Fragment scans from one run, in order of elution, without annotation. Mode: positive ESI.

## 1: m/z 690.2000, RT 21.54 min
149.0450:493 150.0440:125 151.0415:423 221.0845:289 222.0855:233 223.0811:580 224.0814:179 225.0442:226 226.0447:147 227.0401:359 241.0926:159 283.0476:199 287.0072:257 301.0596:144 342.0179:227 343.0160:888 344.0163:622 345.0137:999 346.0145:264 347.0120:193 356.0691:156 357.0684:560 358.0679:503 359.0650:764 360.0598:216 361.0276:639 362.0266:589 363.0244:739 364.0243:209 365.0213:122 404.9798:196 431.0891:144 432.0885:241 433.0871:449 434.0834:187 435.0844:248

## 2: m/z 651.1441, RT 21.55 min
221.0546:348 225.2279:120 239.0617:101 281.0118:77 295.1150:171 312.8849:125 337.2699:78 340.9530:79 355.0120:999 388.4232:76 395.2352:63 401.1063:136 407.2705:115 411.3388:51 416.1673:76 419.2541:59 429.1609:248 457.5605:76 462.3350:57 475.4292:189 489.1295:341 495.3641:53 521.5555:68 523.4311:129 526.4515:56 532.9445:94 538.4446:51 563.1783:230 577.4230:51 591.4328:74 594.4109:106 595.3319:151 632.5283:148 633.1772:75 634.0973:151 642.9523:158

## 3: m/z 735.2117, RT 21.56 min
254.1016:819 267.2054:215 283.3177:250 287.2633:272 292.3024:215 361.4342:285 405.7679:623 411.2749:348 471.5688:240 477.3336:351 480.4312:222 533.5851:504 549.4946:502 555.3431:353 585.3707:350 588.6270:514 589.7559:212 599.1624:265 605.2952:245 611.6782:204 636.4071:241 649.4413:222 657.7368:594 661.3523:694 672.2744:211 674.7451:734 675.6044:502 676.6321:448 677.7438:352 689.6045:486 692.3581:220 694.1921:431 707.4747:893 716.5974:999 717.4619:965 733.4292:573

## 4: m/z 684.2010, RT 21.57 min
147.0657:78 149.0449:299 167.0553:39 207.0325:90 221.0844:491 223.0640:75 225.0430:298 239.0951:149 266.9988:77 281.0512:185 285.0099:170 295.1027:33 299.0617:136 324.9871:25 341.0177:999 355.0701:728 359.0287:789 400.9845:163 415.0381:27 418.9954:52 429.0888:420 475.0034:87 489.0557:32

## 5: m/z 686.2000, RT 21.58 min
147.0654:157 149.0448:561 151.0413:78 207.0323:153 221.0843:691 222.0850:161 223.0797:220 225.0430:407 226.0429:110 227.0393:159 239.0950:228 241.0919:96 267.0001:111 281.0513:244 282.0516:92 283.0487:144 285.0101:244 287.0075:98 299.0621:196 301.0584:88 341.0175:904 342.0181:508 343.0153:999 355.0699:608 356.0708:392 357.0677:714 359.0287:764 360.0287:434 361.0261:799 400.9844:88 401.9864:104 402.9830:183 429.0893:275 430.0895:214 431.0870:594 477.0001:132

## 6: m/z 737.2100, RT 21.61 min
297.0761:35 309.1624:37 321.1662:40 337.3572:31 391.2524:63 396.3300:117 405.3069:31 455.2529:37 463.4059:36 491.3127:127 533.4766:57 551.3223:62 552.0464:44 575.4016:60 587.4446:47 604.3384:42 617.4129:57 621.5885:118 623.4772:36 640.3553:69 649.1068:85 659.6431:68 664.2827:117 665.6096:36 675.7093:166 676.5820:97 690.3491:45 691.2977:39 699.4456:75 700.6606:31 702.5380:999 707.3282:60 719.2542:432 720.3002:417 722.9259:80 732.4251:56

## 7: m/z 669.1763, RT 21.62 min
179.1910:113 249.0604:175 278.1920:134 311.2572:390 312.2452:139 355.0792:194 357.0824:126 367.2419:166 375.4265:176 395.2490:131 423.3597:105 428.3224:123 437.7630:306 464.1895:190 481.1694:449 483.3441:134 512.7748:122 515.6761:240 533.1241:104 539.3696:477 584.7346:148 591.5020:217 592.3773:166 595.2227:272 605.4100:108 609.4934:323 611.4008:271 633.3010:382 633.9422:202 640.3495:280 641.4202:114 650.6661:898 651.4971:999 652.4449:669 660.4209:322 661.7131:290

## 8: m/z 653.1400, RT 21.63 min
205.2483:108 207.9527:192 223.0384:211 225.0056:104 253.1017:128 299.2384:117 310.2468:122 329.0526:327 357.2005:203 367.1937:280 397.2465:112 400.9586:261 417.2693:107 429.1268:276 431.3067:278 435.3474:115 479.4572:220 490.0940:232 514.2589:369 523.4446:213 535.2947:105 546.5843:108 563.2485:121 564.0804:153 565.1042:199 584.8244:124 593.0032:119 595.2839:183 601.4193:149 605.4783:210 612.1199:341 617.4220:146 626.6891:110 635.5767:999 636.4931:407 637.4897:589

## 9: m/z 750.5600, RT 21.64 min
431.2571:143 472.3157:114 483.4402:108 494.0865:96 498.1827:108 507.7019:86 536.5341:127 578.3930:101 582.3981:342 607.4911:104 618.5030:100 629.5339:89 630.5575:105 651.5026:101 660.2819:186 663.3965:999 664.4302:107 665.3796:126 668.5428:142 672.7623:207 674.6973:93 687.4200:238 690.6485:147 692.2709:92 693.5166:99 704.5958:199 709.4453:200 715.6612:184 719.3048:115 721.0280:117 722.1669:170 731.5053:208 732.5735:671 733.3158:885 734.2069:98 741.6190:273

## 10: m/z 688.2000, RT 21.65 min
149.0450:398 150.0437:92 151.0416:219 221.0844:425 222.0861:177 223.0811:415 225.0432:265 226.0447:96 227.0393:215 239.0950:101 241.0928:113 281.0508:111 283.0491:146 287.0072:178 301.0591:148 341.0177:306 342.0178:313 343.0156:999 344.0152:369 345.0130:359 355.0688:259 356.0710:229 357.0674:661 358.0695:303 359.0636:316 360.0287:301 361.0258:813 362.0260:325 363.0244:331 402.9822:134 404.9790:128 430.0892:110 431.0865:347 432.0872:166 433.0848:379 478.9974:92

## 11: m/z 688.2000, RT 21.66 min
268.9705:22 281.1711:23 282.9420:21 340.9788:41 342.1117:57 343.0035:168 344.0282:84 345.0891:57 355.0984:59 356.1654:96 357.1609:224 358.1568:80 359.0601:146 360.2569:20 361.0464:37 362.0246:23 429.0425:161 430.0605:222 431.0272:999 432.0809:609 433.0706:994 449.0901:47 493.0955:23 670.3954:20

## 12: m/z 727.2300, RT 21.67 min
163.1063:48 173.1461:49 192.8428:63 357.0387:122 411.1794:35 473.0540:34 477.4979:173 489.4218:66 497.2895:143 550.6594:117 593.2088:59 611.8545:204 629.6063:101 664.8307:230 667.3797:71 683.9573:222 691.5887:159 698.7484:80 708.9452:364 709.6994:999 710.6276:361 711.4892:45

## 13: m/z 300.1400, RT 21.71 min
95.0673:50 106.0481:77 112.1144:21 151.1014:57 184.1533:50 185.2331:78 186.0980:106 205.1068:26 212.8677:53 216.2354:107 225.1165:30 239.1250:35 239.8005:108 240.8454:195 242.2447:36 258.0232:41 259.0438:51 265.2015:148 273.2053:41 276.8863:51 282.1701:880 283.1563:999

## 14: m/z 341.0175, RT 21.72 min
121.1256:38 123.1262:64 134.9643:26 136.9411:27 139.1575:39 151.1547:28 175.1597:24 179.1446:30 183.0789:23 193.1468:21 209.1042:81 253.1851:104 267.1666:27 281.0554:92 282.9787:69 298.8569:44 305.1637:70 309.2572:49 310.2180:31 323.2071:113 324.9304:999 325.9706:550 326.9251:52

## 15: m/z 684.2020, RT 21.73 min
147.0658:85 149.0450:306 167.0557:44 207.0325:71 209.0117:20 221.0845:483 223.0642:74 225.0431:298 239.0953:149 266.9989:81 281.0513:180 285.0099:182 295.1036:47 299.0621:164 324.9862:28 341.0178:999 355.0702:781 359.0288:795 400.9845:178 415.0367:32 418.9964:51 429.0887:462 475.0040:93 489.0571:34

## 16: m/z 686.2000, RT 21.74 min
147.0664:124 149.0452:465 150.0441:102 151.0425:99 207.0323:169 221.0845:640 222.0859:137 223.0801:251 225.0434:444 226.0434:106 227.0392:153 239.0955:216 240.0943:105 266.9994:184 281.0504:228 282.0506:107 283.0485:143 285.0097:173 287.0063:107 299.0627:160 300.0617:144 341.0177:880 342.0178:493 343.0160:999 355.0706:631 356.0707:398 357.0680:755 359.0294:766 360.0293:368 361.0264:766 401.9865:100 402.9819:219 429.0874:262 430.0891:206 431.0867:542 477.0053:141

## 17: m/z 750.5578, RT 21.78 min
377.3143:134 494.3425:116 533.5624:158 547.6873:116 554.3383:95 562.4114:124 572.3920:166 582.1878:178 603.5757:102 607.3605:190 612.6404:118 616.9704:130 630.0959:97 662.4366:180 663.4839:692 665.5879:118 673.4424:112 676.2513:179 686.9345:165 688.8740:140 690.3610:306 692.1512:362 693.6792:96 704.4465:291 706.3011:136 707.8749:213 709.4081:344 713.8935:170 714.9376:306 715.6399:323 720.3722:103 723.3212:143 727.7933:131 731.4631:192 732.5544:999 733.4822:662

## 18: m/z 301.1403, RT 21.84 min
105.9639:64 115.9291:53 123.0178:26 141.0952:33 173.0056:80 187.1208:65 195.1826:95 223.0405:65 227.2634:106 228.9744:50 240.2690:999 255.1223:27 257.1896:38 259.1274:50 260.2688:21 265.1895:91 273.3344:42 283.2536:221 284.1565:30

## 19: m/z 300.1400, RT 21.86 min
84.0200:35 106.1100:37 114.0865:85 124.0270:41 137.0258:132 139.0624:178 143.9611:36 152.0211:70 168.0566:126 174.9867:103 180.0182:48 187.9434:73 197.0882:157 199.8007:69 208.1877:197 216.0568:65 225.1669:27 227.2771:149 228.0395:111 237.2897:81 240.2374:48 254.2975:469 256.2873:84 258.1469:87 259.9063:70 265.1924:69 276.8627:38 282.0058:334 283.2051:999

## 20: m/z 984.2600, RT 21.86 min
113.1248:233 143.9276:268 208.0047:253 248.1347:240 260.2712:265 261.2181:196 265.7150:220 267.0033:303 281.0507:480 285.0100:603 321.2354:224 354.3179:225 355.0720:999 356.0716:408 373.8458:300 397.7358:233 471.7029:261 594.7599:279 610.4100:272 687.0423:270 844.3300:251 900.3191:229 947.7075:289

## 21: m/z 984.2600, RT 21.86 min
249.0091:242 281.1141:544 282.0585:208 283.1122:201 287.0278:148 297.1014:153 299.0518:352 300.0306:148 325.0045:186 326.9652:152 340.9959:329 342.9347:395 355.0385:999 356.0602:578 356.9774:827 371.0653:697 372.0725:544 373.0649:404 429.0231:316 430.3033:288 431.1016:239 445.1311:460 446.1790:515 447.0701:237 503.1332:171 505.1069:226 519.1864:214 520.1461:232 521.0804:377 731.5565:391 898.6398:153 923.7127:330 938.7217:192 948.6578:154 965.7296:709 966.5877:271

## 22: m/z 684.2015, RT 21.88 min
147.0657:83 149.0449:317 167.0555:41 207.0323:78 209.0112:20 221.0845:498 223.0639:67 225.0430:284 239.0952:155 266.9992:82 281.0513:195 285.0099:171 295.1037:42 299.0617:139 324.9861:27 341.0178:999 355.0702:696 359.0288:805 400.9846:152 415.0374:33 418.9957:51 429.0887:425 475.0029:83 489.0557:29

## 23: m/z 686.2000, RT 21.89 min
147.0657:127 149.0449:539 207.0334:105 221.0846:829 222.0854:182 223.0803:248 225.0433:424 226.0439:99 227.0391:141 239.0958:197 267.0000:88 268.9971:86 281.0513:199 282.0519:85 283.0468:126 285.0093:202 287.0075:130 299.0610:178 301.0583:107 341.0179:984 342.0178:485 343.0154:999 355.0696:668 356.0700:348 357.0677:709 359.0285:711 360.0291:374 361.0261:828 400.9806:119 402.9822:233 420.9929:86 429.0883:313 430.0899:214 431.0871:636 477.0001:153 668.4378:134

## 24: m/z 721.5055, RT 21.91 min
297.9825:67 309.0136:74 361.2773:61 465.4324:62 484.4614:73 489.4743:107 503.7714:65 505.2911:62 507.9537:64 532.4361:85 561.5578:72 568.0303:63 573.4917:130 575.4288:70 591.3588:66 595.4185:79 629.7393:63 632.5264:90 636.4040:67 643.6374:80 647.2339:101 660.5061:126 661.5097:999 662.6010:107 663.5565:154 665.4340:86 666.3911:87 674.6660:92 675.3976:182 685.3971:533 686.5425:174 687.4411:86 691.3109:61 702.7845:296 703.5618:492 704.4396:592

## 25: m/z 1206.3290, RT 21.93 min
280.9388:408 354.9742:999 356.0956:258 359.8558:462 403.9452:268 429.0607:562 430.1455:577 489.0396:470 505.1964:225 597.1711:176 631.3781:609 637.1744:278 638.0992:249 712.0831:578 789.6561:179 812.2632:281 908.9891:281 931.8433:288 970.8448:183 973.1119:184 1048.7601:350 1070.7772:485 1093.9517:235 1097.7451:250 1144.0500:234 1149.8617:551 1156.2758:212 1161.0156:473 1167.8582:179 1170.5511:438 1171.4872:869 1172.2524:524 1173.9207:179 1188.8467:797 1189.8156:362 1194.0205:748

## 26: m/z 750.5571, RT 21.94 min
272.2818:62 322.1946:58 474.3420:61 496.3070:81 531.5182:58 557.6887:54 559.4684:60 581.4526:159 582.3798:69 607.3035:88 614.1287:76 633.3171:85 649.5489:63 662.3713:58 663.5045:621 671.4620:63 672.8035:55 673.8890:64 674.7232:62 689.9544:174 690.7787:216 691.8516:73 692.5096:127 705.2191:59 706.7114:60 709.4789:201 712.2832:83 715.4565:340 719.2850:55 721.7596:58 723.2509:221 732.3002:999 733.5718:443 734.9774:72 741.4526:76 742.5620:78

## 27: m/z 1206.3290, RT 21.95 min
281.1006:334 324.9312:197 355.0505:237 429.1545:266 496.3922:305 503.1243:229 533.3645:351 563.0668:494 657.5768:209 804.3958:270 833.7215:303 946.9795:214 952.8859:366 974.8608:217 981.9772:254 985.6973:249 990.8109:236 997.6775:500 1018.0911:237 1023.8063:432 1047.5436:326 1065.4889:220 1074.0298:259 1091.9507:448 1104.2118:219 1117.9852:241 1146.0474:226 1148.0892:289 1148.9771:359 1159.7212:220 1165.9481:259 1170.7992:602 1175.8634:210 1178.5942:238 1187.9969:999 1188.8899:392

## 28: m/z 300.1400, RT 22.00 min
110.1092:162 123.0002:442 136.9444:99 144.1380:280 154.1232:78 159.0621:536 164.1417:60 166.1835:557 197.0952:928 200.0213:167 201.9629:518 212.0889:383 218.2469:95 236.2660:215 237.1071:599 239.9009:200 243.0359:254 244.1162:118 255.3108:88 256.0247:138 259.0553:863 262.2005:137 264.2501:523 265.2384:236 270.1201:311 282.1823:555 283.1975:999

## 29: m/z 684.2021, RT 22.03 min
147.0656:74 149.0449:315 167.0555:37 207.0322:85 221.0843:473 223.0637:72 225.0430:276 239.0950:155 266.9991:87 281.0512:180 285.0097:193 295.1029:36 299.0616:144 324.9860:26 341.0176:999 355.0700:692 359.0286:780 400.9845:156 415.0358:33 418.9942:53 429.0884:447 475.0033:95 489.0554:22

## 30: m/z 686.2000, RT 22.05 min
147.0658:174 149.0449:582 151.0417:91 207.0320:127 221.0845:729 222.0849:165 223.0792:206 225.0432:496 226.0435:98 227.0398:142 239.0956:246 266.9976:95 281.0508:181 282.0511:103 283.0478:148 285.0094:220 286.0101:102 287.0075:102 299.0619:182 301.0596:128 341.0176:922 342.0183:501 343.0157:999 355.0696:630 356.0716:334 357.0677:822 359.0286:833 360.0297:490 361.0262:861 400.9856:109 402.9838:243 429.0877:315 430.0885:146 431.0868:627 477.0012:139 668.4326:98

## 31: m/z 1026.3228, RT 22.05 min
281.0096:487 281.9148:139 331.3946:128 340.9673:439 341.9779:425 355.0641:170 356.0107:226 356.9161:141 371.0970:144 415.9840:173 429.0705:999 430.0246:583 445.0452:153 495.2590:164 503.0298:758 504.0425:631 518.7613:131 724.5383:240 726.1926:221 751.5739:198 798.5084:140 925.7206:279 938.9444:183 939.7775:426 952.0228:177 964.1334:489 966.7450:271 967.7200:539 968.9238:214 977.4688:143 981.1021:157 991.1233:218 997.7547:235 1008.7593:158 1009.8624:771 1010.8117:244

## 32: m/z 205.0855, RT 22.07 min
97.0825:51 104.0708:144 105.0732:87 132.9814:54 153.8752:52 163.9683:450 182.9638:62 205.0863:999

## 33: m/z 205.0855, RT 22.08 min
104.0724:100 105.0735:58 145.0708:21 148.9696:999 158.9846:22 163.8855:759 173.0108:35

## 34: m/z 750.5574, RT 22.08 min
171.9126:674 365.0045:717 368.3970:740 456.7185:999 457.0887:792 478.6748:675 659.0114:772 678.7763:896 689.3712:765

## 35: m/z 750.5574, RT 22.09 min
339.0170:105 381.1431:90 539.4366:97 581.3660:154 600.9100:104 607.3869:130 618.1159:148 631.5369:73 632.6544:101 648.5387:89 660.2783:125 663.3311:875 665.2595:181 669.6788:110 675.7071:166 676.3660:99 677.1835:190 681.3396:76 682.6035:90 684.5325:90 689.5186:93 690.5063:470 691.7043:188 692.4722:199 699.9631:77 703.5416:86 704.4854:136 709.4459:160 713.5977:228 714.7755:332 715.6008:571 719.6884:92 731.7405:315 732.4958:999 733.5531:366 741.9277:88

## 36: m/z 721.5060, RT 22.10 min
357.0992:89 459.1583:102 465.3696:119 517.4893:90 531.4499:115 551.7542:82 577.3894:74 584.0743:76 585.2090:83 589.7526:83 591.4639:125 594.0416:77 595.4138:139 606.5540:97 631.6105:93 633.4717:110 636.5347:126 647.4767:96 651.5579:94 656.7320:106 658.5782:120 659.4554:84 661.4042:999 662.4203:99 663.4099:316 674.4547:196 675.3868:262 677.4500:96 679.5586:75 685.5026:616 687.7649:96 691.4807:100 697.8280:99 702.4919:212 703.5845:891 704.6163:551

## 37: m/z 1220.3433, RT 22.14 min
267.0267:26 267.8932:30 280.9571:114 282.1590:61 295.2800:49 298.9418:51 324.9354:92 326.8670:27 340.9931:105 354.9623:301 355.9598:88 371.1030:71 372.0882:84 429.0465:311 429.9814:148 445.0877:84 445.9808:70 503.0449:150 504.1202:66 576.7659:38 749.7053:26 815.3073:28 818.6805:31 822.7174:24 941.0171:30 947.8715:33 969.6144:41 1085.4979:28 1127.9663:34 1157.4415:40 1170.3291:47 1176.8329:28 1184.6569:72 1185.9990:999 1186.6400:36 1203.5555:116

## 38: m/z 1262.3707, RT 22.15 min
367.1137:163 430.0113:554 620.9539:293 629.4966:504 771.4198:155 865.0537:265 888.6708:194 914.3399:745 937.7783:285 950.0063:599 990.8834:66 1012.6047:92 1041.7161:214 1065.9960:255 1105.5979:429 1107.0375:516 1112.5286:116 1120.7462:335 1132.4320:696 1147.5123:225 1156.6942:355 1164.0928:252 1194.6782:960 1199.0205:91 1204.8942:875 1206.8987:412 1211.5233:326 1219.8025:351 1225.6145:259 1226.2542:995 1232.1427:246 1245.5103:999

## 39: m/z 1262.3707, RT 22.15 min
382.8566:65 401.2529:84 577.3608:117 717.5198:162 753.6504:53 760.5930:141 802.2169:62 816.1161:82 841.6332:195 1006.6897:106 1009.4504:20 1034.2433:26 1084.9968:32 1130.1865:49 1163.7322:181 1186.6476:59 1190.2161:285 1199.6019:47 1201.1766:264 1202.1198:279 1203.7980:165 1212.8973:30 1223.7570:109 1228.3615:56 1230.6165:138 1244.4885:999

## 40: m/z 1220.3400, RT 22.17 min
251.0088:46 281.2700:91 295.3311:41 323.0692:33 325.0097:56 327.1088:113 341.0623:280 355.0529:696 355.8018:67 358.9157:26 371.2065:128 428.0305:96 429.1866:682 445.2355:312 502.2559:39 503.1326:426 576.4413:42 650.0880:148 904.2549:170 1031.5605:85 1066.4812:100 1081.1608:41 1159.5909:125 1168.4980:54 1173.7993:31 1178.7198:29 1183.2839:235 1184.5000:568 1185.3676:999

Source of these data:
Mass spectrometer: LTQ Velos ETD
Run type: blank
Method: LC-MS/MS lipidomics positive mode
Title: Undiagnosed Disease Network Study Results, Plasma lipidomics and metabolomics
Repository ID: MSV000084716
